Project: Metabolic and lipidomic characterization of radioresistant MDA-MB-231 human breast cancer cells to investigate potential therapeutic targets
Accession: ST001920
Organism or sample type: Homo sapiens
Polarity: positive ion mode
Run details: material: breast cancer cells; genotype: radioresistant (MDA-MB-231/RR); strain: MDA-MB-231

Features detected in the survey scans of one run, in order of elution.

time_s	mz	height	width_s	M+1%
26	835.0	2.3e4	10	-
26	639.2	2.1e4	7	-
27	590.8	3.0e4	5	-
27	1055.9	2.4e4	6	-
27	704.4	2.2e4	5	-
27	565.0	2.1e4	12	-
27	1045.7	3.4e4	1	-
27	1035.3	2.9e4	8	-
27	1008.4	2.7e4	1	-
27	583.2	2.3e4	1	-
27	622.5	2.2e4	3	-
27	815.3	3.4e4	13	-
27	703.4	2.7e4	4	-
27	832.1	2.7e4	4	-
27	684.9	2.6e4	5	-
27	746.3	2.6e4	4	-
27	748.4	2.4e4	6	-
27	794.2	2.3e4	14	-
27	824.7	2.3e4	24	-
27	794.6	2.2e4	3	-
27	702.3	2.0e4	3	-
27	895.7	4.0e4	15	-
27	564.9	2.8e4	4	-
27	796.3	2.4e4	3	-
27	628.6	2.2e4	6	-
27	1072.3	2.1e4	5	-
27	1039.0	2.0e4	7	-
27	758.7	4.1e4	13	-
27	607.0	2.4e4	3	-
27	639.2	2.4e4	7	-
27	984.7	2.1e4	5	-
27	789.7	3.4e4	2	-
27	766.4	2.6e4	11	-
27	920.9	2.3e4	1	-
27	1019.6	2.3e4	5	-
27	690.6	2.3e4	1	-
27	615.1	3.4e4	4	-
27	985.4	2.9e4	5	-
27	522.4	2.2e4	6	-
28	1008.9	3.2e4	5	-
28	625.3	2.7e4	2	-
28	828.2	2.5e4	10	57
28	784.9	4.0e4	8	-
28	817.3	3.9e4	5	-
28	720.2	3.3e4	3	-
28	833.2	3.1e4	5	-
28	815.7	2.8e4	8	-
28	776.2	2.4e4	12	-
28	810.8	2.3e4	6	-
28	576.5	3.3e4	8	-
28	823.1	2.9e4	3	-
28	684.0	2.8e4	5	-
28	894.3	2.0e4	8	-
28	830.0	2.0e4	2	-
28	1010.4	4.3e4	1	-
28	758.2	4.0e4	2	-
28	833.3	2.9e4	3	73
28	606.9	2.5e4	4	-
28	564.3	2.3e4	9	-
28	794.5	2.2e4	6	-
28	614.5	2.1e4	3	-
28	778.1	2.0e4	3	-
28	1069.6	2.0e4	2	-
28	596.0	3.3e4	5	-
28	835.3	2.4e4	8	-
28	677.3	2.2e4	2	-
28	718.6	2.2e4	3	-
28	578.1	3.7e4	6	-
28	797.3	2.9e4	12	-
28	591.3	2.9e4	2	-
28	837.1	2.6e4	2	-
28	985.8	2.4e4	1	-
28	680.1	2.3e4	1	-
28	806.2	2.3e4	12	-
28	813.4	2.1e4	4	-
28	1033.4	2.6e4	8	-
28	986.3	2.4e4	7	-
28	677.1	2.4e4	5	-
28	791.0	2.4e4	2	-
28	627.4	2.4e4	5	-
28	591.8	2.4e4	4	-
28	688.2	2.1e4	2	-
28	733.4	3.0e4	6	-
28	641.1	2.4e4	7	-
28	742.5	2.0e4	1	-
29	1035.2	2.9e4	5	-
29	790.4	2.8e4	4	48
29	896.9	2.4e4	3	-
29	828.7	2.1e4	5	-
29	752.4	2.1e4	7	-
29	1019.7	2.0e4	0	-
29	799.5	3.5e4	6	-
29	774.8	3.1e4	8	-
29	823.0	2.5e4	19	61
29	835.3	2.5e4	2	-
29	640.8	2.4e4	4	-
29	1033.2	2.3e4	2	-
29	587.2	2.2e4	1	-
29	732.0	2.0e4	1	-
29	817.9	3.3e4	3	-
29	1039.7	3.3e4	1	-
29	821.1	3.1e4	6	75
29	607.9	2.9e4	8	-
29	746.4	2.9e4	2	-
29	809.3	2.5e4	12	-
29	773.7	2.3e4	4	-
29	606.5	2.3e4	9	-
29	581.9	2.2e4	0	-
29	1037.0	3.0e4	4	-
29	654.9	2.4e4	2	-
29	562.7	2.2e4	5	-
29	777.6	2.1e4	10	-
29	830.5	2.1e4	4	-
29	708.0	2.1e4	2	-
29	608.6	4.1e4	10	-
29	814.3	3.3e4	4	-
29	896.6	3.0e4	9	58
29	532.5	2.6e4	2	-
29	624.0	2.3e4	3	-
29	1038.4	2.2e4	4	-
29	836.5	2.1e4	4	-
29	1008.3	2.0e4	1	-
29	508.6	3.6e4	9	-
29	577.8	3.2e4	1	-
29	826.4	2.5e4	2	-
29	836.1	2.1e4	3	-
29	1014.3	3.8e4	9	-
29	1033.2	2.6e4	6	-
29	894.6	2.0e4	6	-
29	1032.4	2.0e4	3	-
29	774.9	3.4e4	11	-
29	718.4	3.1e4	3	-
29	1044.3	2.2e4	2	-
30	608.2	3.8e4	3	-
30	1014.1	3.7e4	10	-
30	821.1	3.4e4	2	-
30	734.7	3.1e4	2	-
30	842.8	2.5e4	5	72
30	581.5	2.3e4	1	-
30	609.5	3.5e4	8	-
30	798.7	3.4e4	7	-
30	592.0	3.0e4	6	-
30	626.6	3.0e4	8	-
30	591.4	2.4e4	2	-
30	828.1	2.2e4	18	-
30	563.2	3.6e4	3	-
30	894.9	2.6e4	5	-
30	721.2	2.6e4	9	-
30	704.5	2.5e4	7	-
30	838.4	2.4e4	3	-
30	585.9	2.2e4	1	-
30	484.7	2.2e4	5	-
30	985.3	3.0e4	7	-
30	824.6	2.9e4	7	-
30	1035.0	2.8e4	4	-
30	598.8	2.4e4	12	-
30	606.3	2.4e4	1	-
30	639.7	2.3e4	7	-
30	706.4	2.3e4	8	-
30	744.4	2.3e4	6	-
30	670.9	2.2e4	9	-
30	821.8	2.2e4	1	-
30	1038.0	2.2e4	14	94
30	811.3	2.2e4	8	-
30	537.3	2.1e4	5	-
30	782.4	4.1e4	1	-
30	734.5	2.9e4	5	-
30	707.6	2.8e4	2	-
30	706.7	2.6e4	6	-
30	809.6	2.2e4	11	-
30	730.5	2.2e4	15	-
30	684.4	2.2e4	3	-
30	830.8	2.2e4	12	-
30	1041.8	2.1e4	1	-
30	643.1	2.0e4	1	-
30	613.3	2.8e4	10	-
30	584.5	2.6e4	7	-
30	615.0	2.6e4	2	-
30	1168.5	2.4e4	7	100
30	485.0	2.3e4	3	-
30	614.8	2.3e4	5	-
30	1033.5	2.2e4	1	-
30	763.4	2.0e4	2	-
31	732.9	4.0e4	0	-
31	721.5	3.5e4	1	-
31	623.0	2.5e4	4	-
31	831.8	2.4e4	4	-
31	1170.2	2.3e4	1	-
31	685.1	3.0e4	5	-
31	810.5	2.8e4	5	-
31	599.1	2.4e4	2	61
31	749.2	2.2e4	4	-
31	522.6	2.1e4	7	-
31	826.0	2.0e4	3	-
31	532.2	3.7e4	8	-
31	533.1	2.7e4	4	-
31	623.4	2.6e4	10	-
31	1015.5	2.6e4	3	-
31	705.5	2.4e4	3	-
31	642.1	2.4e4	5	-
31	687.6	2.1e4	3	-
31	576.4	3.8e4	4	-
31	703.6	2.7e4	5	-
31	811.5	2.6e4	7	-
31	813.0	2.5e4	8	-
31	676.3	2.3e4	3	-
31	1035.9	2.2e4	1	-
31	824.0	2.1e4	5	-
31	629.2	2.0e4	1	-
31	986.8	2.0e4	2	-
31	597.0	2.0e4	1	-
31	784.8	4.0e4	1	-
31	746.5	3.7e4	7	66
31	595.8	2.8e4	8	-
31	808.6	2.5e4	1	-
31	985.3	3.2e4	7	-
31	826.8	3.0e4	7	-
31	775.3	2.8e4	10	-
31	782.6	2.4e4	3	-
31	550.5	2.2e4	2	-
31	644.8	2.1e4	4	-
31	1033.5	2.1e4	6	-
31	624.8	3.6e4	8	-
31	586.2	3.3e4	4	53
31	607.1	3.0e4	8	-
31	612.7	2.4e4	2	-
31	580.1	2.4e4	2	-
31	642.8	2.0e4	9	-
31	612.9	3.2e4	11	-
31	641.4	3.1e4	1	-
31	805.6	2.7e4	3	-
31	798.2	2.7e4	4	-
31	810.2	2.4e4	3	73
32	606.9	2.2e4	3	-
32	593.0	4.0e4	5	-
32	825.5	2.7e4	17	-
32	835.7	2.3e4	6	-
32	639.4	2.3e4	2	-
32	631.0	2.2e4	4	-
32	830.6	2.2e4	3	-
32	826.8	2.1e4	11	-
32	766.5	2.1e4	3	-
32	719.3	2.0e4	5	-
32	532.2	4.0e4	8	-
32	1035.2	3.5e4	3	-
32	608.1	3.3e4	5	-
32	537.0	2.6e4	3	-
32	810.4	2.5e4	10	-
32	768.7	2.3e4	3	75
32	719.7	2.0e4	1	-
32	813.3	2.6e4	5	-
32	687.4	2.4e4	11	-
32	522.4	2.4e4	11	-
32	842.8	2.3e4	4	67
32	821.3	2.9e4	11	-
32	832.0	2.8e4	15	-
32	614.4	2.0e4	6	-
32	834.1	2.8e4	7	-
32	768.5	2.8e4	7	62
32	823.3	2.8e4	10	-
32	508.7	2.7e4	9	-
32	750.4	2.6e4	1	-
32	806.3	2.2e4	7	-
32	1036.1	3.8e4	14	-
32	758.5	3.6e4	1	-
32	675.9	2.6e4	8	-
32	827.4	2.5e4	9	-
32	671.2	2.2e4	9	-
32	735.5	2.0e4	9	-
32	606.1	2.0e4	2	-
32	563.2	4.2e4	9	48
32	897.0	2.9e4	5	-
32	1037.4	2.7e4	13	-
32	685.6	2.6e4	14	-
32	1014.8	2.4e4	7	66
32	774.1	2.1e4	3	-
33	805.2	3.4e4	7	-
33	615.0	3.2e4	4	-
33	1168.6	2.6e4	2	-
33	790.6	2.4e4	3	-
33	1169.0	2.2e4	2	-
33	1039.4	2.2e4	5	-
33	748.4	2.2e4	8	-
33	641.8	2.1e4	8	-
33	628.1	2.0e4	7	-
33	643.0	2.0e4	3	-
33	816.2	3.7e4	6	-
33	808.4	2.8e4	5	-
33	795.9	2.5e4	8	-
33	792.3	2.4e4	9	-
33	772.7	2.4e4	10	-
33	944.2	2.4e4	4	-
33	794.7	2.3e4	7	-
33	813.2	2.0e4	8	-
33	625.3	2.8e4	2	-
33	641.2	2.8e4	6	-
33	673.0	2.2e4	2	-
33	592.6	3.8e4	2	-
33	746.6	3.6e4	2	52
33	577.8	3.2e4	2	-
33	684.1	2.8e4	14	-
33	776.3	2.6e4	8	78
33	626.0	2.6e4	9	-
33	625.4	2.3e4	5	-
33	1008.5	2.2e4	4	-
33	730.5	2.1e4	12	-
33	684.7	2.1e4	2	-
33	985.4	3.4e4	5	-
33	642.4	2.0e4	2	-
33	595.9	3.1e4	7	-
33	811.6	2.7e4	4	-
33	580.3	2.5e4	4	-
33	749.3	2.5e4	1	-
33	598.8	2.4e4	3	-
33	701.9	2.1e4	5	-
33	759.2	3.6e4	10	-
33	777.0	2.4e4	5	-
33	616.1	2.2e4	5	-
33	744.4	2.1e4	5	-
33	523.1	2.0e4	2	-
33	816.9	4.1e4	8	-
33	507.2	3.0e4	1	-
33	797.7	2.8e4	9	-
33	704.5	2.7e4	5	-
33	721.6	2.7e4	1	-
33	1168.1	2.5e4	2	-
33	792.1	2.1e4	1	-
33	533.1	2.1e4	5	-
34	608.4	3.9e4	6	-
34	789.6	3.9e4	5	-
34	785.6	3.2e4	2	-
34	611.7	3.1e4	1	-
34	563.5	2.9e4	2	-
34	797.4	2.7e4	14	-
34	814.6	2.7e4	11	-
34	703.4	2.5e4	2	-
34	623.2	2.4e4	3	-
34	826.3	2.3e4	4	-
34	624.8	3.2e4	10	-
34	835.0	2.9e4	8	-
34	847.7	2.6e4	1	53
34	822.7	2.4e4	13	74
34	1037.9	2.1e4	5	-
34	794.9	2.1e4	2	-
34	610.6	4.0e4	1	-
34	596.8	2.1e4	3	-
34	627.5	2.0e4	1	-
34	762.0	4.3e4	2	-
34	895.9	3.8e4	9	-
34	796.4	3.8e4	1	-
34	615.2	3.4e4	2	-
34	782.7	2.7e4	7	-
34	624.1	2.6e4	6	-
34	806.7	2.3e4	4	-
34	1019.6	2.0e4	3	-
34	809.9	2.0e4	2	-
34	798.8	3.0e4	7	-
34	795.9	2.7e4	5	-
34	821.1	2.7e4	4	-
34	830.4	2.4e4	6	-
34	784.0	2.2e4	6	-
34	1040.9	2.1e4	2	-
34	590.5	2.1e4	5	-
34	758.4	4.1e4	2	-
34	785.1	4.1e4	13	-
34	776.8	2.6e4	6	-
34	704.0	2.3e4	2	-
34	748.7	2.1e4	4	-
34	598.7	2.1e4	13	-
34	576.3	4.0e4	5	-
34	817.4	3.8e4	9	-
34	720.0	3.1e4	1	-
34	833.4	3.1e4	5	-
34	590.8	2.9e4	10	-
34	984.7	2.7e4	4	84
34	791.0	2.5e4	6	-
34	986.3	2.4e4	9	-
34	1034.6	2.3e4	5	-
34	680.1	2.1e4	6	-
34	1013.8	3.2e4	1	100
34	808.4	2.7e4	2	-
34	522.9	2.5e4	7	-
34	640.1	2.5e4	10	-
34	685.4	2.2e4	5	-
35	746.5	3.0e4	5	-
35	507.2	2.7e4	1	-
35	772.7	2.4e4	8	-
35	616.9	2.2e4	9	-
35	734.5	4.1e4	5	-
35	896.5	3.0e4	13	-
35	625.8	2.6e4	7	-
35	744.3	2.5e4	3	-
35	843.4	2.2e4	5	-
35	671.8	2.1e4	4	-
35	808.9	2.1e4	1	-
35	784.5	3.7e4	6	-
35	627.0	3.4e4	10	-
35	782.6	2.9e4	3	-
35	820.7	3.5e4	6	-
35	733.6	3.0e4	6	73
